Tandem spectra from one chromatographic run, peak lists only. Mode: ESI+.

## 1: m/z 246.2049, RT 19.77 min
| m/z | intensidad |
| :--- | :--- |
| 57.0676 | 10 |
| 57.0854 | 4 |
| 88.0757 | 100 |
| 96.0853 | 21 |
| 106.0920 | 7 |
| 176.0762 | 7 |
| 185.1454 | 14 |

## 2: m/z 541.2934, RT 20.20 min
| m/z | intensidad |
| :--- | :--- |
| 81.0668 | 17 |
| 86.0581 | 12 |
| 102.0898 | 11 |
| 123.1207 | 7 |
| 137.1336 | 14 |
| 155.1387 | 19 |
| 156.0751 | 5 |
| 187.0165 | 9 |
| 204.0494 | 18 |
| 240.1880 | 11 |
| 280.0966 | 8 |
| 298.1039 | 100 |
| 299.1093 | 15 |
| 301.6897 | 4 |

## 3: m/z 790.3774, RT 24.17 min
| m/z | intensidad |
| :--- | :--- |
| 70.0355 | 51 |
| 79.0519 | 15 |
| 85.0247 | 24 |
| 93.0677 | 15 |
| 105.0681 | 100 |
| 121.0632 | 55 |
| 129.0547 | 5 |
| 147.0666 | 27 |

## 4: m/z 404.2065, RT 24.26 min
| m/z | intensidad |
| :--- | :--- |
| 55.0144 | 6 |
| 57.0320 | 11 |
| 69.0324 | 15 |
| 83.0470 | 5 |
| 85.0314 | 9 |
| 91.0464 | 11 |
| 93.0650 | 8 |
| 101.0288 | 3 |
| 105.0698 | 100 |
| 106.0689 | 9 |
| 111.0462 | 5 |
| 115.0334 | 6 |
| 117.0526 | 10 |
| 121.0619 | 75 |
| 147.0648 | 10 |
| 161.0533 | 10 |

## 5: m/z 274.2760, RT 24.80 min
| m/z | intensidad |
| :--- | :--- |
| 57.0651 | 100 |
| 88.0724 | 47 |
| 106.0863 | 56 |
| 107.0502 | 17 |
| 212.2427 | 15 |

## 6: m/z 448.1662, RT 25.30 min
| m/z | intensidad |
| :--- | :--- |
| 57.0666 | 11 |
| 73.0420 | 10 |
| 79.0534 | 23 |
| 83.0477 | 18 |
| 97.9949 | 49 |
| 132.0178 | 14 |
| 133.0628 | 68 |
| 147.1162 | 21 |
| 162.0318 | 100 |
| 230.9757 | 15 |
| 239.0387 | 12 |
| 260.0053 | 58 |
| 283.2409 | 10 |
| 306.0267 | 14 |
| 336.0359 | 77 |
| 375.0896 | 6 |
| 392.1049 | 39 |
| 432.7948 | 11 |

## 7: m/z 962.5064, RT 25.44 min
| m/z | intensidad |
| :--- | :--- |
| 69.0371 | 6 |
| 83.0488 | 17 |
| 85.0279 | 6 |
| 91.0546 | 4 |
| 119.0837 | 100 |
| 129.0540 | 13 |
| 133.0655 | 13 |
| 135.0765 | 6 |
| 157.1122 | 3 |
| 263.1188 | 3 |

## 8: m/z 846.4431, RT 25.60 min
| m/z | intensidad |
| :--- | :--- |
| 69.0321 | 9 |
| 107.0839 | 14 |
| 119.0848 | 100 |
| 129.0536 | 6 |
| 135.0792 | 26 |

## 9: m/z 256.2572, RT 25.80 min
| m/z | intensidad |
| :--- | :--- |
| 57.0673 | 10 |
| 69.0668 | 8 |
| 88.0753 | 100 |
| 95.0822 | 3 |
| 97.1053 | 9 |
| 103.0876 | 16 |
| 109.1018 | 5 |
| 203.1816 | 5 |
| 256.2603 | 21 |

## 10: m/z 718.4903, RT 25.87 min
| m/z | intensidad |
| :--- | :--- |
| 56.0477 | 5 |
| 57.0661 | 5 |
| 58.0648 | 4 |
| 74.0553 | 4 |
| 88.0743 | 9 |
| 122.0795 | 11 |
| 256.2632 | 57 |
| 304.2847 | 100 |

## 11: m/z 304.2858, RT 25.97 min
| m/z | intensidad |
| :--- | :--- |
| 56.0503 | 20 |
| 57.0692 | 26 |
| 60.0444 | 3 |
| 74.0606 | 34 |
| 85.1028 | 8 |
| 88.0762 | 35 |
| 106.0817 | 7 |
| 118.0851 | 8 |
| 122.0811 | 21 |
| 256.2628 | 100 |
| 286.2776 | 12 |
| 304.2871 | 79 |

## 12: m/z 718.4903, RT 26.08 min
| m/z | intensidad |
| :--- | :--- |
| 56.0477 | 18 |
| 58.0607 | 6 |
| 74.0614 | 17 |
| 85.0955 | 7 |
| 97.0985 | 3 |
| 107.0891 | 8 |
| 108.0814 | 7 |
| 122.0821 | 12 |
| 242.2089 | 8 |
| 256.2582 | 32 |
| 280.2590 | 5 |
| 304.2823 | 100 |

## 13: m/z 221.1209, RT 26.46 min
| m/z | intensidad |
| :--- | :--- |
| 57.0682 | 100 |
| 83.0816 | 17 |
| 121.0967 | 10 |
| 133.0992 | 5 |
| 137.0541 | 16 |
| 151.0750 | 10 |
| 161.0983 | 15 |
| 165.0528 | 16 |
| 165.0933 | 18 |
| 165.9944 | 7 |
| 179.1115 | 7 |
| 193.1157 | 20 |
| 203.1816 | 23 |

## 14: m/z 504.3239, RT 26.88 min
| m/z | intensidad |
| :--- | :--- |
| 57.0695 | 26 |
| 119.0442 | 8 |
| 263.0470 | 39 |
| 289.2177 | 7 |
| 319.1097 | 100 |
| 374.0824 | 7 |
| 375.1715 | 82 |
| 431.2307 | 5 |

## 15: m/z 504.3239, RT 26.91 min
| m/z | intensidad |
| :--- | :--- |
| 57.0710 | 22 |
| 98.0567 | 3 |
| 263.0498 | 19 |
| 319.1029 | 41 |
| 375.1729 | 100 |
| 376.1794 | 5 |
| 404.0367 | 8 |

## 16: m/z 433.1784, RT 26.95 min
| m/z | intensidad |
| :--- | :--- |
| 69.0303 | 8 |
| 104.0636 | 9 |
| 105.0685 | 4 |
| 107.0844 | 12 |
| 119.0860 | 100 |
| 135.0817 | 13 |

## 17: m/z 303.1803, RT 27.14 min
| m/z | intensidad |
| :--- | :--- |
| 118.9958 | 4 |
| 120.0653 | 3 |
| 121.0128 | 100 |
| 203.0903 | 42 |
| 285.1707 | 10 |

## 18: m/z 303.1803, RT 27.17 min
| m/z | intensidad |
| :--- | :--- |
| 104.9767 | 5 |
| 118.9962 | 6 |
| 121.0123 | 100 |
| 203.0926 | 33 |
| 285.1710 | 13 |

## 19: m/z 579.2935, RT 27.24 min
| m/z | intensidad |
| :--- | :--- |
| 113.0983 | 14 |
| 147.0660 | 10 |
| 259.2834 | 6 |
| 301.1428 | 100 |
| 301.8244 | 3 |
| 302.0961 | 6 |
| 302.1415 | 14 |

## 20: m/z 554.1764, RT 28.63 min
| m/z | intensidad |
| :--- | :--- |
| 73.0467 | 96 |
| 74.0484 | 3 |
| 133.0130 | 5 |
| 207.0311 | 47 |
| 223.0658 | 43 |
| 265.0118 | 5 |
| 266.9984 | 100 |
| 270.2825 | 5 |
| 281.0525 | 72 |
| 324.9832 | 3 |
| 355.0691 | 27 |

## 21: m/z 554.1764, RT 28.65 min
| m/z | intensidad |
| :--- | :--- |
| 73.0470 | 100 |
| 131.0367 | 3 |
| 147.0621 | 7 |
| 149.0437 | 4 |
| 164.9846 | 3 |
| 207.0320 | 77 |
| 223.0644 | 31 |
| 248.9859 | 4 |
| 250.9626 | 6 |
| 265.0193 | 5 |
| 266.9972 | 94 |
| 281.0491 | 71 |
| 326.9555 | 11 |
| 355.0723 | 12 |

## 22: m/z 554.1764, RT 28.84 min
| m/z | intensidad |
| :--- | :--- |
| 73.0461 | 100 |
| 147.0653 | 14 |
| 190.9986 | 11 |
| 207.0312 | 59 |
| 223.0583 | 27 |
| 248.9880 | 12 |
| 265.0179 | 8 |
| 266.9988 | 67 |
| 281.0508 | 77 |
| 339.0300 | 9 |
| 341.0075 | 12 |
| 355.0682 | 21 |

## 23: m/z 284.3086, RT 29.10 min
| m/z | intensidad |
| :--- | :--- |
| 57.0651 | 60 |
| 74.0565 | 94 |
| 81.0749 | 58 |
| 83.0824 | 64 |
| 84.0818 | 46 |
| 85.0522 | 35 |
| 96.0863 | 100 |
| 98.1048 | 95 |
| 149.1283 | 32 |
| 157.1430 | 42 |
| 197.1770 | 46 |
| 211.9745 | 53 |

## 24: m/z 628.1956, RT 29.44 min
| m/z | intensidad |
| :--- | :--- |
| 73.0466 | 100 |
| 147.0658 | 13 |
| 190.9960 | 7 |
| 207.0308 | 35 |
| 223.0604 | 10 |
| 265.0191 | 10 |
| 266.9995 | 62 |
| 267.9666 | 4 |
| 281.0539 | 49 |
| 324.9772 | 6 |
| 341.0164 | 14 |
| 355.0700 | 14 |

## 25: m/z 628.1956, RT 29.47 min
| m/z | intensidad |
| :--- | :--- |
| 73.0468 | 100 |
| 133.0119 | 4 |
| 149.0457 | 6 |
| 207.0316 | 41 |
| 223.0618 | 15 |
| 250.9694 | 5 |
| 265.0113 | 7 |
| 267.0012 | 38 |
| 281.0547 | 39 |
| 311.3011 | 4 |
| 340.0504 | 3 |
| 341.0184 | 7 |
| 355.0710 | 12 |

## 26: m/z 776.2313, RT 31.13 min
| m/z | intensidad |
| :--- | :--- |
| 73.0445 | 100 |
| 147.0620 | 27 |
| 149.0381 | 17 |
| 207.0305 | 34 |
| 223.0560 | 11 |
| 250.9608 | 9 |
| 265.0194 | 28 |
| 266.9999 | 15 |
| 281.0486 | 47 |
| 340.9975 | 27 |
| 355.0663 | 21 |
| 368.1197 | 4 |
| 415.0522 | 5 |

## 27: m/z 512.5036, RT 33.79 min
| m/z | intensidad |
| :--- | :--- |
| 57.0671 | 18 |
| 70.0682 | 4 |
| 85.1009 | 23 |
| 88.0582 | 8 |
| 95.0868 | 11 |
| 102.0925 | 9 |
| 210.1818 | 7 |
| 228.2317 | 8 |
| 251.0048 | 5 |
| 256.2600 | 100 |
| 274.2682 | 10 |
| 283.2650 | 89 |
| 284.0429 | 3 |
| 311.2949 | 5 |
| 362.0186 | 4 |

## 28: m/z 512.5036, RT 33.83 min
| m/z | intensidad |
| :--- | :--- |
| 70.0590 | 4 |
| 72.0803 | 5 |
| 83.0860 | 8 |
| 88.0740 | 42 |
| 102.0828 | 4 |
| 212.2336 | 13 |
| 256.2608 | 63 |
| 274.2687 | 14 |
| 283.2642 | 100 |
| 311.2957 | 10 |

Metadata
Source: Vibrio cholerae
Acquired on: 6530A Q-TOF LC/MS
Medium: Lysogeny Broth
Strain: O1 El Tor A1552 smooth variant
Project: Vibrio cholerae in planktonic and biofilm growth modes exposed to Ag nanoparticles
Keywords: vibrio cholerae, silver nanoparticles, planktonic, biofilm
